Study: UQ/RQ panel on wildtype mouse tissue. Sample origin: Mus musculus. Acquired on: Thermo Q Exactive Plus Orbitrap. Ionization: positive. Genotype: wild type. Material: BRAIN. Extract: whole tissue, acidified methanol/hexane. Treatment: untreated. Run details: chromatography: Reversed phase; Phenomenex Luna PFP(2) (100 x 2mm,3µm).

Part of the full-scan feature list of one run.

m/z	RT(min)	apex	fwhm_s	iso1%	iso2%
913.723	8.89	3.4e4	37	-	-
933.698	8.89	3.3e4	15	43	-
924.758	8.89	2.7e4	12	-	-
915.700	8.89	2.6e4	10	-	-
908.689	8.89	2.5e4	18	-	-
832.564	8.91	4.5e4	7	-	-
731.597	8.91	3.1e4	10	-	-
821.430	8.91	2.9e4	26	-	-
772.510	8.91	2.5e4	1	-	-
610.616	8.94	7.2e4	1	-	-
805.563	8.94	3.4e4	89	-	-
871.725	8.94	3.0e4	13	-	-
819.578	8.94	2.8e4	45	-	-
774.544	8.94	2.7e4	2	-	-
935.707	8.94	3.7e4	9	-	-
885.691	8.94	2.7e4	3	63	-
833.567	8.95	3.1e4	2	-	-
731.578	8.95	2.6e4	1	-	-
731.597	8.96	3.0e4	5	-	-
611.619	8.96	3.0e4	1	-	-
832.590	8.97	3.8e4	3	-	-
934.879	8.97	2.5e4	19	-	-
611.632	8.98	3.5e4	1	-	-
856.586	8.98	2.5e4	10	-	-
832.564	8.99	4.0e4	3	-	-
777.571	8.99	3.1e4	115	-	-
870.718	8.99	2.6e4	5	-	-
802.460	8.99	4.0e4	13	-	-
918.706	8.99	3.0e4	16	-	-
924.758	8.99	2.9e4	6	-	-
799.543	8.99	2.5e4	14	-	-
611.619	9.00	3.3e4	1	-	-
621.442	9.00	3.2e4	4	-	-
661.504	9.00	2.5e4	16	-	-
701.410	9.00	3.3e4	4	-	-
753.563	9.00	2.6e4	1	-	-
615.573	9.01	9.0e4	1	-	-
808.596	9.01	3.8e4	3	-	-
808.621	9.02	4.2e4	2	-	-
833.568	9.03	3.2e4	3	-	-
